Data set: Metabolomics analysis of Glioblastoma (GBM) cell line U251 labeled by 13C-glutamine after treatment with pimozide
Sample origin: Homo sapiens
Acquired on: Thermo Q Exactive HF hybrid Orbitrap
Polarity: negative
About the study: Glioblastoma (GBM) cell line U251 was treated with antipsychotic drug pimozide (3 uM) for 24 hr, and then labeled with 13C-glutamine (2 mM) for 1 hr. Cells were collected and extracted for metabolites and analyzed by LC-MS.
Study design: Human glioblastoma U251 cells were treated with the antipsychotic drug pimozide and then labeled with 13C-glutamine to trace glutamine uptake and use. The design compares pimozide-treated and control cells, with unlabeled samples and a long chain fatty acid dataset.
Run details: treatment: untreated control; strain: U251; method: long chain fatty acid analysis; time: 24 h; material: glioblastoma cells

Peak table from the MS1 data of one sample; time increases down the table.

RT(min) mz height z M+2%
10.35 481.258 2.8e5 - -
10.35 364.263 6.0e4 - -
10.35 698.407 5.6e4 - -
10.36 450.264 5.3e4 - -
10.36 510.321 1.4e5 - -
10.36 496.340 6.1e4 - -
10.37 247.171 1.9e5 - -
10.37 524.334 9.8e4 1 -
10.37 533.048 5.2e4 - -
10.37 367.176 4.9e4 - -
10.37 313.163 1.1e5 - -
10.37 677.040 5.2e4 - -
10.37 566.342 6.7e4 - -
10.37 549.327 5.4e4 - -
10.38 535.313 5.5e4 - -
10.38 199.171 9.3e4 - -
10.38 615.055 6.9e4 - -
10.38 469.033 6.1e4 - -
10.39 622.335 2.1e5 1 14
10.39 612.261 2.0e5 1 -
10.39 608.318 1.3e5 1 -
10.39 581.022 5.7e4 - -
10.39 565.057 5.4e4 - -
10.39 792.487 6.9e4 1 -
10.39 611.030 6.2e4 - -
10.39 480.309 8.9e4 1 -
10.39 530.303 6.9e4 - -
10.39 629.016 6.2e4 - -
10.39 515.012 5.7e4 - -
10.40 537.329 1.8e5 - -
10.40 348.222 1.4e5 - -
10.40 619.019 1.1e5 - -
10.40 636.350 8.9e4 1 -
10.40 476.315 7.3e4 - -
10.40 661.022 6.5e4 - -
10.40 490.331 5.5e4 - -
10.40 563.035 5.5e4 - -
10.40 443.349 3.1e5 1 -
10.40 457.366 2.5e5 1 -
10.40 798.443 8.1e4 1 -
10.40 584.359 7.7e4 1 -
10.40 544.267 4.9e4 - -
10.40 533.041 5.4e4 - -
10.40 351.182 5.2e4 - -
10.40 473.001 7.7e4 - -
10.40 547.016 7.0e4 - -
10.40 679.061 5.3e4 - -
10.40 483.008 4.9e4 - -
10.41 549.014 7.5e4 - -
10.41 643.035 6.5e4 - -
10.41 650.270 6.4e4 - -
10.41 657.053 5.3e4 - -
10.41 583.286 1.5e5 - -
10.41 640.196 7.7e4 - -
10.41 531.025 5.7e4 - -
10.42 571.290 1.3e5 1 -
10.42 283.228 8.3e4 - -
10.42 404.212 7.6e4 - -
10.42 675.045 6.5e4 - -
10.42 613.029 5.7e4 - -
10.42 593.041 5.0e4 - -
10.42 464.279 1.7e5 - -
10.42 353.198 8.8e4 - -
10.42 587.011 8.8e4 - -
10.42 595.042 5.3e4 - -
10.42 440.999 5.0e4 - -
10.42 598.374 5.0e4 - -
10.43 592.267 3.2e5 1 5
10.43 313.239 1.0e5 - -
10.43 627.046 5.4e4 - -
10.43 624.206 2.7e5 1 -
10.43 606.282 2.6e5 1 -
10.43 664.196 6.5e4 - -
10.43 413.003 4.9e4 - -
10.43 527.286 1.0e5 - -
10.43 565.050 5.3e4 - -
10.44 243.160 5.0e4 - -
10.44 674.270 4.9e4 - -
10.44 597.009 6.6e4 - -
10.44 321.211 1.6e5 1 -
10.45 601.031 1.0e5 - -
10.45 632.362 6.8e4 - -
10.46 660.262 2.2e5 1 14
10.46 656.318 1.4e5 - -
10.46 633.040 9.3e4 - -
10.46 684.350 8.4e4 1 -
10.46 578.302 7.9e4 1 -
10.46 670.335 2.3e5 1 -
10.46 585.331 1.9e5 1 -
10.46 281.176 7.9e4 - -
10.46 528.310 8.0e4 - -
10.46 657.323 5.0e4 - -
10.47 647.056 5.9e4 - -
10.47 246.150 1.7e5 1 -
10.48 481.258 1.5e5 1 -
10.48 311.223 6.6e4 - -
10.48 694.336 5.5e4 - -
10.49 518.324 9.2e4 1 -
10.49 684.264 5.4e4 1 -
10.51 223.030 8.2e4 - -
10.51 596.404 1.1e5 1 -
10.51 433.344 6.4e4 - -
10.51 449.153 5.5e4 - -
10.52 337.202 5.0e4 - -
10.53 411.094 5.1e4 - -
10.53 337.239 7.5e4 - -
10.53 423.298 9.4e4 1 -
10.54 395.329 6.5e4 - -
10.54 437.313 9.5e4 - -
10.54 197.155 8.8e4 - -
10.54 393.172 5.0e4 - -
10.54 489.301 2.0e5 1 -
10.54 299.223 1.7e5 - -
10.55 482.349 1.3e5 1 -
10.55 643.291 9.3e4 1 -
10.55 468.334 2.4e5 1 -
10.55 279.233 1.9e5 1 -
10.55 339.184 7.9e4 - -
10.55 241.181 2.4e5 1 -
10.55 590.347 1.4e5 1 -
10.55 604.363 8.6e4 1 -
10.55 518.251 4.9e4 - -
10.56 248.165 1.0e5 - -
10.56 514.294 8.2e4 - -
10.56 713.399 7.8e4 - -
10.56 635.407 7.7e4 - -
10.56 699.382 6.9e4 - -
10.56 594.284 5.1e4 - -
10.56 496.320 1.3e5 1 -
10.56 712.393 9.1e4 - -
10.57 730.315 1.2e5 1 -
10.57 314.217 6.4e4 - -
10.57 666.358 5.6e4 - -
10.57 600.389 1.2e5 1 -
10.57 698.377 8.1e4 - -
10.57 404.212 7.0e4 - -
10.57 384.276 6.5e4 - -
10.57 211.171 5.1e4 - -
10.57 370.261 1.1e5 - -
10.57 538.294 7.8e4 - -
10.58 614.405 8.2e4 1 -
10.58 686.394 6.7e4 1 -
10.59 506.370 1.6e5 1 -
10.59 492.355 1.1e5 1 -
10.59 520.386 7.6e4 1 -
10.59 685.406 5.7e4 - -
10.59 671.389 5.2e4 - -
10.59 267.197 1.4e5 - -
10.59 286.945 8.1e4 - -
10.59 726.424 5.6e4 1 -
10.59 288.941 7.3e4 - -
10.60 607.290 6.1e4 - -
10.60 421.282 1.2e5 1 -
10.60 449.135 5.5e4 - -
10.60 435.297 1.1e5 - -
10.61 628.364 1.7e5 1 -
10.61 375.144 6.8e4 - -
10.61 614.349 2.7e5 1 8
10.62 374.140 2.8e5 - -
10.63 285.244 1.0e5 - -
10.63 263.165 5.8e4 - -
10.63 553.206 5.5e4 - -
10.64 534.282 1.5e5 - -
10.64 502.294 1.8e5 1 -
10.64 552.204 1.6e5 - -
10.64 648.392 9.7e4 1 -
10.64 573.295 6.4e4 - -
10.64 520.267 2.8e5 1 -
10.64 592.197 5.2e4 - -
10.65 598.375 9.0e4 - -
10.65 612.390 6.1e4 - -
10.65 323.221 5.1e4 - -
10.66 535.314 2.7e5 1 -
10.66 549.328 2.5e5 1 -
10.66 197.155 3.1e5 1 -
10.66 275.166 3.0e5 1 -
10.66 505.259 6.8e4 - -
10.67 279.164 2.7e5 - -
10.67 567.382 2.0e5 1 -
10.67 345.187 7.7e4 - -
10.67 553.365 2.7e5 - -
10.67 552.333 1.4e5 - -
10.68 566.348 9.2e4 - -
10.68 669.011 5.6e4 - -
10.68 398.328 1.1e5 1 -
10.68 647.055 5.8e4 - -
10.69 531.306 6.3e4 - -
10.69 469.033 5.1e4 - -
10.69 679.061 5.0e4 - -
10.69 301.239 6.0e4 - -
10.69 585.362 7.5e4 - -
10.69 256.237 1.2e5 - -
10.69 645.036 5.8e4 - -
10.70 557.313 1.2e5 1 -
10.70 483.263 8.6e4 - -
10.70 690.325 6.7e4 - -
10.70 549.014 6.2e4 - -
10.70 599.014 6.1e4 - -
10.70 188.093 6.0e4 - -
10.70 772.516 6.0e4 - -
